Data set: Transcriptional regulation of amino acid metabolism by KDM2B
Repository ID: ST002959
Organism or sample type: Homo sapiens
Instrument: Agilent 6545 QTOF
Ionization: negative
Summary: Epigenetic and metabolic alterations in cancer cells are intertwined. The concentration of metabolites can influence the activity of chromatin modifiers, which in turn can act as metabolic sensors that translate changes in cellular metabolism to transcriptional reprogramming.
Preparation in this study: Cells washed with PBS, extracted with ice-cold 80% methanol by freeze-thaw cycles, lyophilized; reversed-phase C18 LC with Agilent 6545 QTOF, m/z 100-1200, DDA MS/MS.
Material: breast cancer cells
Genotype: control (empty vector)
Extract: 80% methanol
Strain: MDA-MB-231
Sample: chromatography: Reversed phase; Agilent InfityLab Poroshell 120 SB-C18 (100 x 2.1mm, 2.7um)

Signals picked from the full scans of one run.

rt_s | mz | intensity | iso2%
660 | 384.994 | 8.9e4 | -
660 | 224.071 | 3.8e4 | -
661 | 259.118 | 3.7e4 | -
661 | 246.981 | 1.6e5 | -
661 | 395.034 | 6.4e4 | -
661 | 281.004 | 4.7e4 | -
662 | 768.852 | 8.0e4 | -
662 | 202.018 | 5.6e4 | -
662 | 357.102 | 3.9e4 | -
665 | 250.994 | 8.3e4 | -
665 | 418.996 | 5.5e4 | -
665 | 356.023 | 4.6e4 | -
665 | 245.139 | 2.1e5 | -
665 | 320.998 | 1.1e5 | -
665 | 224.994 | 7.4e4 | -
665 | 287.140 | 6.4e4 | -
665 | 180.899 | 6.0e4 | -
665 | 459.048 | 4.5e4 | -
666 | 228.989 | 6.2e4 | -
666 | 423.123 | 4.1e4 | -
668 | 259.155 | 7.1e4 | -
668 | 288.992 | 9.0e4 | -
668 | 227.128 | 8.2e4 | -
668 | 347.033 | 7.5e4 | -
668 | 243.160 | 5.4e4 | -
669 | 281.004 | 6.0e4 | -
669 | 157.015 | 5.4e4 | -
669 | 407.035 | 4.0e4 | -
671 | 1154.209 | 5.4e4 | -
671 | 377.025 | 5.2e4 | -
671 | 273.135 | 9.7e4 | -
671 | 345.017 | 5.3e4 | -
671 | 271.155 | 5.0e4 | -
671 | 207.004 | 4.0e4 | -
672 | 294.982 | 2.9e5 | -
673 | 273.017 | 2.9e5 | -
673 | 267.006 | 5.6e4 | -
673 | 186.998 | 5.6e4 | -
673 | 451.023 | 4.6e4 | -
673 | 185.081 | 3.9e4 | -
673 | 236.095 | 1.3e5 | -
673 | 409.050 | 4.0e4 | -
674 | 258.171 | 1.1e5 | -
674 | 257.003 | 4.7e4 | -
676 | 697.871 | 9.5e4 | -
676 | 197.002 | 4.5e4 | -
677 | 267.077 | 1.9e5 | -
677 | 303.054 | 1.7e5 | -
677 | 120.044 | 9.4e4 | -
677 | 300.992 | 1.2e5 | -
677 | 206.016 | 3.9e4 | -
678 | 375.009 | 4.9e4 | -
678 | 459.047 | 4.1e4 | -
680 | 365.023 | 1.1e5 | -
681 | 244.985 | 7.6e4 | -
681 | 395.034 | 6.3e4 | -
681 | 257.140 | 2.7e5 | -
682 | 713.402 | 1.0e5 | 43
682 | 229.009 | 7.2e4 | -
682 | 207.046 | 4.2e4 | -
683 | 259.118 | 4.4e4 | -
683 | 365.117 | 3.9e5 | -
683 | 311.013 | 7.9e4 | -
683 | 343.020 | 7.0e4 | -
683 | 245.002 | 6.1e4 | -
683 | 376.986 | 6.1e4 | -
684 | 289.009 | 7.9e4 | -
685 | 367.020 | 9.3e4 | -
685 | 389.181 | 7.5e4 | -
685 | 459.011 | 5.3e4 | -
685 | 187.096 | 5.8e4 | -
685 | 287.198 | 4.3e4 | -
686 | 185.118 | 5.3e4 | -
686 | 320.998 | 1.1e5 | -
687 | 324.993 | 1.0e5 | -
687 | 459.048 | 5.5e4 | -
687 | 215.128 | 5.1e4 | -
688 | 221.129 | 2.2e5 | -
688 | 319.038 | 1.5e5 | -
688 | 413.025 | 9.7e4 | -
688 | 267.135 | 6.6e4 | -
688 | 375.009 | 5.5e4 | -
688 | 809.399 | 3.9e4 | -
688 | 178.122 | 5.5e4 | -
688 | 207.029 | 4.7e4 | -
688 | 409.031 | 4.3e4 | -
689 | 223.097 | 2.3e5 | -
689 | 343.002 | 8.2e4 | -
689 | 298.996 | 5.5e4 | -
689 | 497.008 | 3.8e4 | -
690 | 259.155 | 4.2e4 | -
690 | 315.181 | 4.1e4 | -
691 | 244.985 | 6.7e4 | -
691 | 281.003 | 9.9e4 | -
691 | 267.006 | 6.2e4 | -
691 | 273.135 | 6.1e4 | -
692 | 303.008 | 1.1e5 | -
692 | 247.028 | 1.1e5 | -
692 | 377.025 | 5.4e4 | -
692 | 483.028 | 4.8e4 | -
692 | 205.932 | 4.3e4 | -
692 | 338.036 | 3.7e4 | -
693 | 300.063 | 1.4e5 | -
693 | 336.039 | 1.1e5 | -
693 | 381.167 | 1.0e5 | -
693 | 346.068 | 4.9e4 | -
693 | 479.035 | 3.9e4 | -
693 | 241.144 | 4.4e4 | -
693 | 206.049 | 4.3e4 | -
694 | 411.010 | 6.4e4 | -
695 | 293.004 | 5.2e4 | -
695 | 228.990 | 4.6e4 | -
695 | 189.035 | 6.1e4 | -
695 | 489.198 | 4.2e4 | -
696 | 321.057 | 1.1e5 | -
696 | 222.999 | 8.7e4 | -
696 | 427.020 | 6.0e4 | -
696 | 259.118 | 5.6e4 | -
697 | 431.015 | 1.2e5 | -
698 | 374.990 | 6.3e4 | -
698 | 187.133 | 6.2e4 | -
698 | 408.992 | 5.3e4 | -
698 | 343.020 | 1.0e5 | -
698 | 479.016 | 4.2e4 | -
699 | 383.015 | 1.7e5 | -
699 | 427.041 | 6.4e4 | -
699 | 469.013 | 4.7e4 | -
699 | 441.020 | 4.6e4 | -
699 | 317.023 | 8.1e4 | -
699 | 331.002 | 7.7e4 | -
699 | 206.016 | 4.4e4 | -
700 | 411.046 | 6.4e4 | -
700 | 192.928 | 4.9e4 | -
700 | 207.046 | 4.7e4 | -
701 | 268.985 | 9.4e4 | -
701 | 161.044 | 5.5e4 | -
701 | 245.139 | 5.3e4 | -
702 | 367.003 | 9.1e4 | -
702 | 337.029 | 2.3e5 | -
703 | 173.044 | 8.7e4 | -
703 | 379.039 | 7.1e4 | -
703 | 345.017 | 6.6e4 | -
703 | 459.048 | 5.2e4 | -
703 | 388.030 | 3.9e4 | -
704 | 445.032 | 9.6e4 | -
704 | 1034.551 | 9.5e4 | -
704 | 365.023 | 1.2e5 | -
704 | 315.007 | 8.8e4 | -
704 | 192.988 | 6.0e4 | -
705 | 209.094 | 1.1e5 | -
705 | 214.993 | 5.3e4 | -
705 | 369.000 | 1.9e5 | -
705 | 173.027 | 8.2e4 | -
705 | 228.989 | 4.4e4 | -
706 | 245.002 | 6.7e4 | -
706 | 473.026 | 4.5e4 | -
706 | 160.975 | 4.5e4 | -
706 | 320.998 | 1.0e5 | -
707 | 329.004 | 1.4e5 | -
707 | 173.044 | 8.4e4 | -
707 | 289.165 | 7.3e4 | -
708 | 206.049 | 4.7e4 | -
708 | 252.990 | 3.8e4 | -
709 | 215.128 | 1.8e5 | -
710 | 387.026 | 2.8e5 | -
710 | 188.951 | 1.6e5 | -
710 | 259.155 | 1.1e5 | -
711 | 292.987 | 7.1e4 | -
712 | 253.108 | 1.2e5 | -
712 | 358.995 | 3.2e5 | -
713 | 296.998 | 3.3e5 | -
713 | 349.012 | 7.7e4 | -
713 | 271.155 | 4.9e4 | -
713 | 505.033 | 4.1e4 | -
713 | 214.993 | 4.6e4 | -
714 | 278.987 | 1.0e5 | -
714 | 264.137 | 1.0e5 | -
714 | 403.197 | 7.3e4 | -
714 | 296.147 | 7.2e4 | -
714 | 421.187 | 4.9e4 | -
714 | 273.171 | 4.4e4 | -
715 | 281.045 | 6.4e4 | -
715 | 501.019 | 5.3e4 | -
715 | 160.975 | 5.1e4 | -
716 | 244.985 | 5.6e4 | -
716 | 418.234 | 1.4e5 | -
716 | 372.229 | 8.0e4 | -
716 | 193.090 | 7.2e4 | -
717 | 587.762 | 1.3e5 | -
717 | 459.048 | 6.0e4 | -
718 | 96.968 | 3.6e5 | -
718 | 279.127 | 1.3e5 | -
718 | 251.053 | 4.4e4 | -
718 | 258.171 | 9.5e4 | -
718 | 414.151 | 4.6e4 | -
719 | 361.010 | 1.7e5 | -
719 | 417.000 | 1.1e5 | -
719 | 511.023 | 4.7e4 | -
719 | 273.134 | 4.6e4 | -
719 | 287.012 | 1.2e5 | -
